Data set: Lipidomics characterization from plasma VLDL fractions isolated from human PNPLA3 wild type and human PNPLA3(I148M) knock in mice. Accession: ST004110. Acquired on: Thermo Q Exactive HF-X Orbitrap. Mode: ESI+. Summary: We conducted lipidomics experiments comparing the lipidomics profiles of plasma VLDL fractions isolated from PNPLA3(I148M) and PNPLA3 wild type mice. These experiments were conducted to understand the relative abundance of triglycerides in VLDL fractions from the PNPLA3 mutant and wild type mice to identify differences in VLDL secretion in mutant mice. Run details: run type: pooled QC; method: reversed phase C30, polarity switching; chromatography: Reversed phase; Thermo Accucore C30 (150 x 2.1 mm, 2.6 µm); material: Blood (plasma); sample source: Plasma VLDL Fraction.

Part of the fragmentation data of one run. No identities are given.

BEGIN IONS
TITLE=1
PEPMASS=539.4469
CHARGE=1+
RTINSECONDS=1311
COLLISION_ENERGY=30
539.4460 999
521.5306 273
496.5981 110
97.1015 200
95.0861 130
93.0371 185
85.1017 100
83.0861 165
81.0704 131
75.0265 203
71.0860 169
69.0704 193
59.9372 100
57.0706 215
END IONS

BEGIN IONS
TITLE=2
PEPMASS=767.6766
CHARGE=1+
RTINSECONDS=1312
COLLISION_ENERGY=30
746.6821 23
623.5701 23
589.6707 20
386.3421 56
384.3251 32
281.8074 22
233.8285 20
214.1037 113
208.0137 19
111.0916 25
105.0702 21
95.0859 18
83.0608 999
81.0703 25
END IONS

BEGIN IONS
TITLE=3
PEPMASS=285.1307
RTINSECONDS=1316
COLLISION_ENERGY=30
285.1302 385
249.0070 94
243.0832 595
236.1837 111
211.0130 999
201.0366 212
124.9778 100
120.8394 89
98.8557 102
79.1007 105
END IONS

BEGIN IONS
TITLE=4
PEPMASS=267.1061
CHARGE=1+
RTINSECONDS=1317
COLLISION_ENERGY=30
267.1057 999
257.9229 25
249.0953 77
222.1292 44
207.0319 34
204.0295 26
186.8321 27
95.9842 21
81.0702 23
64.9558 21
END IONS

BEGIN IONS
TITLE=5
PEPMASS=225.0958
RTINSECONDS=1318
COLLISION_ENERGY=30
225.0952 999
214.2733 66
214.1330 107
214.1197 177
165.0541 71
111.0530 155
100.1122 78
98.9844 78
69.0943 54
69.0706 56
64.0812 58
64.0722 51
END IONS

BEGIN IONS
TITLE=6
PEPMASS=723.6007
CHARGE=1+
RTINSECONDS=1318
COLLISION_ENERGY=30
723.5997 999
716.8558 18
700.2139 29
532.8680 18
495.2654 30
167.0555 20
95.0858 18
93.0366 20
83.0860 23
83.0606 22
67.0547 17
61.9992 19
59.0610 28
57.0704 27
END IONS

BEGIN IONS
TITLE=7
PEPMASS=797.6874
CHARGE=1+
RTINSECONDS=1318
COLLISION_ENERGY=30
701.3825 12
384.3262 12
113.1074 11
97.0763 999
95.0858 10
81.0704 12
57.0705 22
56.0502 11
END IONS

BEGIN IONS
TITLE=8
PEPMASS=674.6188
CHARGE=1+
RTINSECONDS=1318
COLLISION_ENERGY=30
538.2469 423
519.6761 395
422.9769 344
384.3244 624
360.4372 376
358.3097 999
344.3072 416
262.9906 363
214.2708 557
188.1967 329
184.9165 370
105.0702 413
81.0703 427
71.0860 424
END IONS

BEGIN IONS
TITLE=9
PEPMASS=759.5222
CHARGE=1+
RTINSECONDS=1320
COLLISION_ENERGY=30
143.0634 27
109.1014 20
97.1015 20
97.0763 999
95.0858 21
93.0371 34
85.1017 24
81.0704 38
75.0266 37
74.0970 39
71.0861 29
69.0454 32
59.0610 650
57.0706 37
END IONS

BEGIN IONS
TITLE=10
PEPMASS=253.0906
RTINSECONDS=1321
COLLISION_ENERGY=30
253.0901 999
238.2791 36
210.0911 332
210.0782 207
169.0348 78
161.8759 34
126.8664 37
121.9661 82
85.1071 34
81.0703 55
68.0148 35
END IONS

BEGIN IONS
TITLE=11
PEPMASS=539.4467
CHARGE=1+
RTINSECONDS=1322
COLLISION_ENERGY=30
539.4454 999
439.2700 71
194.8784 59
111.1172 73
109.1015 100
97.1014 111
95.0859 73
93.0370 113
83.0858 94
81.0705 79
75.0265 114
71.0860 68
69.0705 92
57.0706 104
END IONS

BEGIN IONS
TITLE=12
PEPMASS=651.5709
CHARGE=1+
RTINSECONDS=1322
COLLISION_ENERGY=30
651.5742 999
167.0554 432
156.1306 225
149.0454 233
111.1172 241
97.1014 460
83.0859 280
81.0701 272
75.0266 302
71.0860 233
69.0704 395
69.0453 551
57.0706 317
55.0248 221
END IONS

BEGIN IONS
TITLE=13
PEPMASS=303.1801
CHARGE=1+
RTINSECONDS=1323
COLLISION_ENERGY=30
286.2253 95
256.9846 93
219.2236 102
219.0853 314
214.2708 170
201.0751 184
173.0806 999
165.0544 125
157.8156 101
155.0698 392
148.9245 92
105.0516 104
63.0928 95
END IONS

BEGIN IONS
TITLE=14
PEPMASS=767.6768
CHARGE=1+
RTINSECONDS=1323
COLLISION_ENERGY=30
732.7543 14
386.3413 54
384.3249 46
368.0537 15
304.9083 13
184.0697 15
137.0158 19
127.0976 14
111.0917 36
95.0857 20
83.0608 999
72.0839 15
67.9381 13
57.0705 25
END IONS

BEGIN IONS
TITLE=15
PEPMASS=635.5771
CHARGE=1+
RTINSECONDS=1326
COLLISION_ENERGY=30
214.2722 501
109.1010 541
97.1014 582
95.0857 837
93.0369 999
85.1014 645
83.0859 651
81.0701 699
75.0265 566
71.0859 681
69.0702 587
69.0451 589
67.0547 512
57.0704 816
END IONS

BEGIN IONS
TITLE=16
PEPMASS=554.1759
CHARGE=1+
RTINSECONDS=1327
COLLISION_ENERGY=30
355.0684 171
303.0680 88
285.0086 108
240.0195 85
223.0632 98
210.2178 999
210.2044 184
210.1510 75
91.0578 129
89.9057 68
73.0471 102
END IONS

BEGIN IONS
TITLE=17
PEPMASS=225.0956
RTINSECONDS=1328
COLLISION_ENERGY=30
225.0952 999
210.1675 658
178.8069 36
170.1506 39
165.0905 62
165.0544 41
164.0085 41
162.9596 36
144.1081 43
137.0319 55
111.0531 123
103.0591 42
101.8798 37
98.9843 127
END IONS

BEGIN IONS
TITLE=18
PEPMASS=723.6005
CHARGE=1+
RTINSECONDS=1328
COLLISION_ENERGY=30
723.5994 999
700.1639 25
495.2648 48
487.8239 19
173.0641 19
167.0556 28
111.1171 17
96.9132 18
95.0859 31
93.0370 23
83.0608 19
81.0703 21
59.0610 30
57.0706 19
END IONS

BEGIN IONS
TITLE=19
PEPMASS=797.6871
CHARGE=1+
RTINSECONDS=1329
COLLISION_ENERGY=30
701.4091 16
384.3256 14
113.1072 14
97.1014 12
97.0762 999
96.0811 14
83.0860 11
81.0703 10
57.0705 12
56.0500 11
END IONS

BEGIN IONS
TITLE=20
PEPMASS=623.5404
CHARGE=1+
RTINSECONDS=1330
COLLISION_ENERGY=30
623.5447 999
300.0500 138
167.0553 300
117.0364 160
112.0783 145
97.1014 191
95.0858 138
93.0370 437
81.0703 161
75.0266 171
72.8803 151
71.0861 327
69.0704 155
69.0453 349
END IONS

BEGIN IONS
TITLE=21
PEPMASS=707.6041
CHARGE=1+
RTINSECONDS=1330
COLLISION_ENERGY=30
707.5997 999
388.7034 83
296.0942 94
187.9449 85
95.0860 140
93.0370 209
85.1018 96
83.0860 120
81.0703 94
75.0265 177
71.0861 101
69.0705 152
67.0547 85
57.0705 128
END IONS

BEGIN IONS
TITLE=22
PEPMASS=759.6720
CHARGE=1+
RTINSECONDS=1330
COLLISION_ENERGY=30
384.3244 40
213.7527 71
97.1013 28
97.0763 999
95.0859 42
93.0369 39
81.0702 24
75.0265 47
74.0969 42
71.0861 35
69.0704 26
69.0453 23
59.0610 777
57.0705 49
END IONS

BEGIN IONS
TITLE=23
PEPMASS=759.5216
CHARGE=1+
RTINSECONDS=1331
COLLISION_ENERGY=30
701.2792 23
701.2211 24
384.3253 24
97.1013 33
97.0763 999
95.0858 22
93.0370 48
83.0856 22
81.0702 35
75.0266 25
74.0970 40
69.0453 43
59.0610 806
57.0705 25
END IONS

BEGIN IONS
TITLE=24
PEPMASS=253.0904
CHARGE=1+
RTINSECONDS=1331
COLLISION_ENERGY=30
253.0901 999
241.2172 36
235.1698 38
210.0863 546
210.0751 77
190.8284 30
169.0346 55
139.0474 51
121.9665 38
61.9805 33
END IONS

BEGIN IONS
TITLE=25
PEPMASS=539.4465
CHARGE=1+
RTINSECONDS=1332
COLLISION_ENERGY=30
539.4451 999
521.5323 92
251.0191 89
97.1014 148
95.0859 182
93.0370 150
85.1014 84
83.0860 94
81.0702 90
75.0266 110
71.0861 122
69.0705 69
67.0548 98
57.0706 75
END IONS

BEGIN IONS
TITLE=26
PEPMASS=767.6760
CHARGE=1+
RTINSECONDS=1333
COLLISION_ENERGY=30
761.9175 16
700.1219 22
541.7980 14
479.7221 15
386.3404 63
384.3246 23
161.9186 15
131.0855 14
111.0917 32
105.0701 26
95.0858 17
83.0859 16
83.0608 999
81.0704 27
END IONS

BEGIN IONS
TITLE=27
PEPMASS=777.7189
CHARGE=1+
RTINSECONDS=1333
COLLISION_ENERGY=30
709.9335 26
645.6271 51
498.9395 25
381.3838 95
364.3569 32
210.0536 384
100.1124 28
97.0763 999
95.0858 25
93.0369 33
85.1017 31
83.0860 26
71.0860 42
57.0705 41
END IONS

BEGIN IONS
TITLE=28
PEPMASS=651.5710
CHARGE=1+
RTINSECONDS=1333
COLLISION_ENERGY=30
651.5716 999
534.3455 288
522.9874 292
375.2680 291
195.0649 303
167.0551 467
149.0444 396
97.1015 339
95.0860 543
93.0370 515
85.1016 378
75.0266 640
69.0452 643
57.0706 336
END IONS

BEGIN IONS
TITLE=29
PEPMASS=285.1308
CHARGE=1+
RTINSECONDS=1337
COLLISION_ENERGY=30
285.1301 833
251.1153 240
243.0834 999
206.7749 230
201.0366 531
198.7638 195
162.1540 182
155.0698 207
151.1963 197
107.9987 202
75.9470 176
END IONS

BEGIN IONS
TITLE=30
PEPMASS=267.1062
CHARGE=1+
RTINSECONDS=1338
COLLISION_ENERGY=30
267.1057 999
249.0954 61
240.2602 20
222.1287 40
185.9030 25
147.1410 19
56.9957 22
END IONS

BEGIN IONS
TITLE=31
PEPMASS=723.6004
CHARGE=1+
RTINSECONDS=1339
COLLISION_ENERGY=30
723.5995 999
495.2646 38
476.0132 16
250.0637 17
210.8233 16
109.1014 17
97.1012 23
95.0856 25
93.0370 22
81.0703 21
75.0265 17
71.0860 21
59.0609 27
57.0705 17
END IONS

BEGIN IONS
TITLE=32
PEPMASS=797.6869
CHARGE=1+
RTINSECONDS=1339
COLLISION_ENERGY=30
701.3903 11
384.3268 10
113.1075 13
97.1015 12
97.0762 999
END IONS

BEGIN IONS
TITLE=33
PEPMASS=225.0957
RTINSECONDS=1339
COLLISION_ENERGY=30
225.0953 999
214.1330 85
214.1189 115
214.1069 56
137.0318 98
111.0530 183
98.9846 82
86.1185 52
83.0860 62
73.9760 58
56.0288 47
END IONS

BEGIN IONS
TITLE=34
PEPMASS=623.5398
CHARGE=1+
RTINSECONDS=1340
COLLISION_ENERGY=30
623.5422 999
605.5373 147
584.4929 183
194.7773 177
97.1013 183
95.0273 138
93.0368 298
91.9434 129
83.0858 167
81.0702 220
75.0265 195
71.0860 249
69.0452 453
57.0705 286
END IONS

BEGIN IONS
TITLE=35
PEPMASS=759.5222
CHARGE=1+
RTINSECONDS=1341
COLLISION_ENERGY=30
384.3261 41
299.0616 19
111.1169 23
97.0762 999
95.0860 20
93.0370 43
83.0859 24
81.0703 37
75.0265 24
74.0968 39
71.0860 22
69.0453 36
59.0610 763
57.0705 39
END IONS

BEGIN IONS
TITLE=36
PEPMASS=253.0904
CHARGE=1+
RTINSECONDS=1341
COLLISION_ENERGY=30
253.0901 999
220.8363 31
210.0923 381
210.0799 195
190.9573 33
185.9023 45
177.1362 39
169.0345 74
144.9814 32
139.0471 49
121.9660 51
95.0857 40
58.9593 39
END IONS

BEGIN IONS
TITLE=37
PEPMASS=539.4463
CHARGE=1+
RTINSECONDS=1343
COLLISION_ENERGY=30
539.4455 999
521.5298 101
289.2213 72
188.7798 68
123.1168 93
109.1013 83
97.1014 80
95.0860 105
93.0370 165
83.0859 126
75.0266 144
71.0861 91
69.0704 74
57.0706 123
END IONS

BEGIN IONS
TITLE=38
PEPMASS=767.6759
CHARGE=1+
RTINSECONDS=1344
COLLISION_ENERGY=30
623.0200 16
590.6937 13
546.2050 14
480.0022 15
386.3407 57
384.3252 35
359.0500 13
111.0915 20
105.0698 14
97.1017 13
95.0857 15
93.0369 14
83.0608 999
57.0705 18
END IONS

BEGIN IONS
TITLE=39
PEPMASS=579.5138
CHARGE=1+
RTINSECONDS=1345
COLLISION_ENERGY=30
579.5159 465
448.3287 296
418.3568 265
256.1501 270
131.0518 276
109.1013 586
97.1014 525
95.0858 839
93.0369 680
83.0860 505
81.0702 647
75.0266 999
71.0859 357
69.0704 616
END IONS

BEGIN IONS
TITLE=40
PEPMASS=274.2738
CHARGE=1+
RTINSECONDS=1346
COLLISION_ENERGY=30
274.2734 999
239.7435 35
160.8690 34
67.0324 34
END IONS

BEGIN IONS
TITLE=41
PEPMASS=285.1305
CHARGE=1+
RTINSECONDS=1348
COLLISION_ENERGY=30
285.1300 655
250.8164 110
243.0833 999
201.0368 553
182.9795 118
155.0309 126
137.9292 104
91.0447 117
83.9260 104
67.9815 117
62.9823 121
52.0714 97
END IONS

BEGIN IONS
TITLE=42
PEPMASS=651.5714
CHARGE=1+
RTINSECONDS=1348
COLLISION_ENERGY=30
651.5737 999
494.6027 351
463.4799 367
167.0549 434
149.0449 404
100.1125 380
97.1016 533
95.0859 657
93.0370 927
83.0860 399
75.0266 559
69.0453 385
57.0705 670
56.9027 358
END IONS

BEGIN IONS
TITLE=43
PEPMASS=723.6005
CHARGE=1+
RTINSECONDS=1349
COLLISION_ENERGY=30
723.5989 999
699.7885 30
534.5492 16
495.2643 26
427.1432 17
97.1011 15
95.0858 23
93.0369 20
83.0607 27
81.0704 20
75.0262 16
67.0548 28
59.0610 29
57.0705 17
END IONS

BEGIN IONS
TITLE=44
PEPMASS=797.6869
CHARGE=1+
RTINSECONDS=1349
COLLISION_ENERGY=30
113.1073 16
97.0763 999
96.0810 11
END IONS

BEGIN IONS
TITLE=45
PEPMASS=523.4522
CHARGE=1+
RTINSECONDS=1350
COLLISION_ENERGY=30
358.2621 303
217.7798 310
145.0679 310
123.1171 418
109.1013 424
97.1015 595
95.0858 980
93.0369 999
83.0860 694
81.0702 873
75.0265 856
71.0860 535
69.0453 453
57.0705 656
END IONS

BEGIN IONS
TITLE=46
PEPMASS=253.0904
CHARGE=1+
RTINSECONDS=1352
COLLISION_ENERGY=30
253.0900 999
185.9035 36
169.0343 74
139.0471 48
121.9659 53
93.0701 30
71.0330 30
51.9976 31
END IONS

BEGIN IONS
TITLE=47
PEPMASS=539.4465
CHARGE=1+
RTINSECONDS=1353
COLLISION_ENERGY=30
539.4460 999
521.5273 116
217.9037 68
190.1757 70
131.0347 68
97.1013 115
95.0858 103
93.0369 163
85.1016 95
81.0703 107
75.0265 116
71.0860 92
69.0703 81
57.0704 100
END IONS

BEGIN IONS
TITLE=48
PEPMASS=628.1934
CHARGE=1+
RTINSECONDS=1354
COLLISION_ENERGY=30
436.1672 344
355.0697 999
287.0065 332
285.0093 645
223.0633 460
211.0996 321
208.9699 331
161.8349 347
133.0859 514
107.8889 341
91.0576 373
89.0601 662
73.0475 411
52.0190 333
END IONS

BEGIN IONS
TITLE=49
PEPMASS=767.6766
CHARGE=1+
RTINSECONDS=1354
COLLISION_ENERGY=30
699.2460 27
650.6528 14
536.6975 14
520.9965 15
401.8220 16
386.3414 65
384.7107 17
384.3251 38
148.1454 17
111.0917 40
97.0764 17
83.0608 999
81.0703 18
72.9140 15
END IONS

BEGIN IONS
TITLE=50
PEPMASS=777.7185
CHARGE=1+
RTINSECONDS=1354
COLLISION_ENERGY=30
645.6275 54
597.5838 19
381.3828 89
364.3591 27
254.1531 20
111.0914 24
100.1121 21
97.1014 28
97.0763 999
95.0858 19
93.0370 21
81.0702 21
71.0861 36
57.0705 30
END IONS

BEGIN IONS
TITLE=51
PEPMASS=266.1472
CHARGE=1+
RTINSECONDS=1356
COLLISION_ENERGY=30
266.1471 779
239.8414 50
221.1256 999
214.1118 226
160.8201 60
END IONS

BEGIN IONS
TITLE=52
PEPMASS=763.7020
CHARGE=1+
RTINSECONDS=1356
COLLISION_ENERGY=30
381.3827 999
364.3559 401
318.0456 342
111.1169 341
100.1123 342
97.0763 895
95.0857 401
93.0370 495
83.0860 369
83.0607 963
75.0266 374
69.0704 338
69.0452 400
57.0704 468
END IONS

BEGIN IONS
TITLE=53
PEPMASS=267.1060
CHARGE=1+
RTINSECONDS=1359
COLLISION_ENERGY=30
267.1058 999
249.0947 86
222.1283 27
214.8154 18
194.2394 19
183.0914 19
179.0426 27
161.9973 46
120.1597 22
89.8875 19
END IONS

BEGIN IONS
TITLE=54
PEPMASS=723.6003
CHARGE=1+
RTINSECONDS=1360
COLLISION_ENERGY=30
723.5991 999
699.6649 23
495.2655 42
485.5291 15
390.2210 13
336.8828 15
194.8015 14
109.1013 14
97.1013 21
93.0368 18
83.0607 27
69.0451 15
59.0702 13
59.0609 28
END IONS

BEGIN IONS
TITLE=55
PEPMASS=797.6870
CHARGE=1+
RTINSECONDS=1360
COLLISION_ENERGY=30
384.3247 13
113.1074 11
111.0918 11
97.0763 999
END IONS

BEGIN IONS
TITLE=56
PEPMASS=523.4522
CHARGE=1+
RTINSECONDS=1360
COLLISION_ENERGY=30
523.4523 445
224.0528 357
161.8448 334
123.1168 498
109.1012 612
97.1014 586
95.0857 727
93.0369 999
85.1015 339
83.0859 697
81.0703 839
75.0265 809
71.0860 420
57.0705 431
END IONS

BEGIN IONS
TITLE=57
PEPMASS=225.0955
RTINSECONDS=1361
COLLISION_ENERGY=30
225.0952 999
214.1494 57
214.1374 88
214.1230 161
201.8976 65
160.0334 54
137.0320 57
111.0529 174
98.9840 94
END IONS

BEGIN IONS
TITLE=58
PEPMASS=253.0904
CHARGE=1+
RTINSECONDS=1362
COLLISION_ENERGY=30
253.0902 999
227.8821 34
210.0891 579
185.9036 45
185.1741 37
169.0520 46
169.0341 61
131.0297 37
61.9808 34
END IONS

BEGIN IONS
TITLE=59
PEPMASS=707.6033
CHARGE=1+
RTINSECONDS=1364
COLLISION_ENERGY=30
707.6024 999
97.1015 138
93.0369 192
85.1015 67
83.0859 123
76.9737 73
75.0264 84
71.0860 111
70.0373 69
70.0232 67
69.0705 94
69.0452 92
67.0549 69
57.0705 112
END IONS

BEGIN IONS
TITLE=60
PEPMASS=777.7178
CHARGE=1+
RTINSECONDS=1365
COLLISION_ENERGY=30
645.6295 38
381.3837 95
364.3557 32
155.8586 17
100.1122 39
97.1014 18
97.0763 999
95.0860 33
91.0576 24
83.0861 23
81.0703 21
75.0266 17
71.0860 18
57.0705 34
END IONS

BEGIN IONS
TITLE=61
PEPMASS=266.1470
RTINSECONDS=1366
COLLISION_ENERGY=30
266.1472 632
221.1255 999
211.1742 89
211.1604 462
177.8875 42
157.8650 49
143.8607 45
136.1141 49
135.8736 48
END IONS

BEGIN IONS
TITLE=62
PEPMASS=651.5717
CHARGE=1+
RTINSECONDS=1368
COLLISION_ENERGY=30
651.5717 999
554.0827 286
510.0198 285
495.1887 310
456.7740 294
184.7952 283
167.0551 429
95.0858 424
93.0370 588
87.9770 298
83.0859 443
75.0265 433
71.0860 311
69.0452 630
END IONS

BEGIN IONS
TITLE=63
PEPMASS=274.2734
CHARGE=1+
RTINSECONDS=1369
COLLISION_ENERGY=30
274.2734 999
214.9166 35
208.8880 39
172.0568 34
119.0865 32
70.0095 34
52.8956 35
END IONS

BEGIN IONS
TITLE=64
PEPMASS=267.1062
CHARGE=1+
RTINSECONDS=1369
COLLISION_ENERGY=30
267.1058 999
249.0947 85
247.9689 18
222.1292 47
182.9585 16
161.9973 24
121.9662 19
62.0215 17
END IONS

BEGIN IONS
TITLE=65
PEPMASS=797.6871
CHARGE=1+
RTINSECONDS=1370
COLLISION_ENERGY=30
113.1075 12
97.0763 999
96.0810 13
56.0501 11
END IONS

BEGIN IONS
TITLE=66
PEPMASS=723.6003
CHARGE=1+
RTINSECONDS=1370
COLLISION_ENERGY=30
723.5997 999
700.8514 32
551.3257 17
495.2646 31
95.0857 22
93.0368 24
83.0609 22
67.0548 14
59.0610 21
END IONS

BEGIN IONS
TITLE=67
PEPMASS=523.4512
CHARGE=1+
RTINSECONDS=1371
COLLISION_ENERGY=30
220.7450 392
123.1170 472
111.1171 400
109.1014 666
97.1015 770
95.0858 632
93.0371 999
83.0859 466
81.0704 812
75.0266 663
69.0704 504
67.0549 745
62.0196 372
57.0705 644
END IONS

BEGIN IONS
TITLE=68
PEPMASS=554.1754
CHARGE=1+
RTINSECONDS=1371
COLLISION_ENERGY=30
537.3925 104
524.0099 112
500.9533 101
452.8036 118
355.0675 154
285.0089 110
223.0635 294
210.2482 123
210.2260 999
210.2117 392
210.2009 170
97.1014 125
91.0576 183
75.0268 116
END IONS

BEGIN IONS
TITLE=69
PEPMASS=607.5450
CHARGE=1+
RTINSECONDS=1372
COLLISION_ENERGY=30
495.2652 772
439.2026 503
415.1642 328
351.0311 320
109.1013 316
97.1012 538
95.0859 806
93.0370 999
83.0859 322
75.0266 803
71.0860 529
69.0452 618
67.0548 433
57.0705 583
END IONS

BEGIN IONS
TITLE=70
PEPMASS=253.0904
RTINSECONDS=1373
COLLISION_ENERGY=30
253.0900 999
185.9042 52
169.0346 78
161.9222 33
129.8346 35
121.9662 63
109.9005 31
98.9844 38
68.9752 30
61.9946 33
57.0705 34
END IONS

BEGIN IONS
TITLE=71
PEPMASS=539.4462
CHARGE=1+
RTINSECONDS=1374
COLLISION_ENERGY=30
539.4462 999
521.5283 111
457.0285 65
437.7212 63
329.1748 67
109.1012 73
97.1013 103
95.0860 66
93.0370 185
83.0859 140
81.0702 97
71.0861 75
69.0703 86
57.0704 143
END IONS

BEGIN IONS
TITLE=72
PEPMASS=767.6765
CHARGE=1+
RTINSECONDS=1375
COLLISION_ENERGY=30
699.4171 18
393.3558 14
386.3407 65
384.3253 28
354.7825 12
324.9644 15
183.8407 13
175.2212 13
118.9916 12
111.0917 31
97.1015 12
97.0763 19
83.0608 999
56.0501 18
END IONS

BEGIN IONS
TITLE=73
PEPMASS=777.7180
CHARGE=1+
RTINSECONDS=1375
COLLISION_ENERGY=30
645.6265 32
606.3449 16
516.7856 17
381.3830 108
364.3554 24
256.8872 16
204.1068 17
100.1122 45
97.0763 999
81.0703 15
73.0472 23
71.0861 19
END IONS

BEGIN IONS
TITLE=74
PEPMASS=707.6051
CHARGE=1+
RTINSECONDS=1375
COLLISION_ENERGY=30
707.6027 999
524.0797 96
428.8681 80
400.9091 91
251.3117 83
97.1013 88
95.0859 110
93.0370 280
90.1060 83
75.0267 115
73.9341 88
62.9034 86
END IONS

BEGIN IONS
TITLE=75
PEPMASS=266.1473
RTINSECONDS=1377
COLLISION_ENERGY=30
266.1470 748
221.1258 999
214.9505 46
212.0150 275
181.7983 39
161.8290 47
152.0758 39
147.0646 36
110.0998 44
108.9302 45
60.0451 53
END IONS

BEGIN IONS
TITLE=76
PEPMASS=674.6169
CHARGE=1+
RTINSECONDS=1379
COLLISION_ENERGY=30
568.7808 453
384.3226 426
381.9496 330
358.3088 999
281.7544 343
233.2001 289
174.9267 301
105.0701 433
97.1014 627
71.0861 360
69.0451 448
66.0315 288
END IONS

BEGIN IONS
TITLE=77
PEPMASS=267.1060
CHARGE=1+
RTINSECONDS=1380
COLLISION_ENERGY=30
267.1058 999
249.0949 66
240.7608 21
222.1290 25
202.7865 26
170.0224 24
80.0959 20
72.9991 21
62.0215 29
END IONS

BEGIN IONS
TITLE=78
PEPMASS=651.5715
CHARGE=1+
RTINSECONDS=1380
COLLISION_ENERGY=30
651.5688 999
605.7192 233
459.7588 236
167.0552 304
95.0857 402
93.0368 329
81.0701 240
75.0265 418
69.0703 289
69.0452 784
67.0548 247
62.9971 222
END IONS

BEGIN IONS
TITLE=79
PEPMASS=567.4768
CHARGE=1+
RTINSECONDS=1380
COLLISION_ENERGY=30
567.4776 999
549.5624 64
313.3448 59
97.1014 108
95.0858 119
93.0368 117
83.0859 76
81.0703 111
75.0266 162
71.0860 130
69.0703 68
69.0453 171
67.0947 55
57.0705 82
END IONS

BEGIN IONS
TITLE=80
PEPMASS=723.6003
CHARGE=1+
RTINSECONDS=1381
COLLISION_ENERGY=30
723.5992 999
700.2709 19
551.3281 16
498.0059 16
495.2657 44
192.1256 16
149.0445 15
125.1323 17
95.0857 22
93.0370 18
83.0859 18
83.0607 33
75.0265 22
59.0610 19
END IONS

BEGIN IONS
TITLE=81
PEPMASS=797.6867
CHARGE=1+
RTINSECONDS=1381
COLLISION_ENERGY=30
384.3264 13
113.1075 15
97.0762 999
END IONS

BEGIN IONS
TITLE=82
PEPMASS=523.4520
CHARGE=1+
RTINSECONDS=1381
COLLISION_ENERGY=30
523.4485 681
123.1170 380
109.1012 379
97.1015 420
95.0858 900
93.0370 999
85.1016 407
83.0859 620
81.0704 838
75.0266 744
71.0861 422
69.0704 645
67.0548 487
57.0705 568
END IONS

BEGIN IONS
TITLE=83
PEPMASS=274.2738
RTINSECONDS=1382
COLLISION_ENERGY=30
274.2733 999
212.9762 46
212.9639 244
74.0862 32
END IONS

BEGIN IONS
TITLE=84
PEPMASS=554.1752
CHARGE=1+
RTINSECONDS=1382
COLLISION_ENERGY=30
537.5049 363
439.9525 376
415.6903 368
355.0692 999
299.0609 604
285.0103 632
275.0204 375
223.0634 826
109.1015 364
97.1015 465
91.0577 739
75.0267 490
73.0473 435
57.0704 493
END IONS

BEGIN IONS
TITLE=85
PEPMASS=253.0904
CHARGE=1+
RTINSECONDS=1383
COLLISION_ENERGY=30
253.0901 999
235.8687 33
185.9035 67
169.0344 45
121.9662 50
109.1012 32
72.8985 35
50.9052 30
END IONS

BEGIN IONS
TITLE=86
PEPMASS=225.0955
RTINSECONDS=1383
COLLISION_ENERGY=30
225.0954 999
214.1347 148
214.1214 60
201.8976 54
161.8090 37
137.0320 67
115.0327 34
111.0530 143
109.1010 39
98.9844 132
69.0454 38
52.0123 36
END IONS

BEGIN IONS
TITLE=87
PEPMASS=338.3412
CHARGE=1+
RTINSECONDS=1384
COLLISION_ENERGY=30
338.3400 538
318.8442 396
219.0855 354
173.0810 378
161.9361 354
121.1014 385
111.1170 449
109.1015 488
97.1013 681
95.0904 320
95.0859 588
83.0859 999
69.0704 636
57.0705 597
END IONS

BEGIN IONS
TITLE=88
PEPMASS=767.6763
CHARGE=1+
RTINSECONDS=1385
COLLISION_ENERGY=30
648.2433 12
386.3399 58
384.3254 28
378.9301 13
345.2310 12
195.1635 12
111.0918 27
97.0764 15
83.0608 999
56.0502 17
END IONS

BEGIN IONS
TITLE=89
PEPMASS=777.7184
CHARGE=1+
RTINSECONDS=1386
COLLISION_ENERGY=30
709.2578 18
645.6270 40
558.0623 17
381.3823 116
364.3563 44
285.0087 18
211.0630 172
211.0527 28
185.1168 18
167.0553 24
100.1123 44
97.0763 999
91.0578 25
85.1015 16
END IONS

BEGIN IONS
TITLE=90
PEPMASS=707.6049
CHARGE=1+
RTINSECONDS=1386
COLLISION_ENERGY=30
707.6017 999
566.6217 72
167.0547 63
161.8409 62
97.1014 86
95.0858 131
93.0371 156
89.9184 60
83.0860 119
81.0702 75
75.0266 132
69.9433 71
69.0453 93
57.0706 77
END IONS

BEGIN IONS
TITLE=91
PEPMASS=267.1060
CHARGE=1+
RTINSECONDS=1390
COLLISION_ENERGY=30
267.1057 999
249.0954 67
222.1290 49
206.9180 17
185.9030 39
185.8882 17
98.9845 20
95.0855 23
89.0602 21
74.0310 18
70.0453 19
END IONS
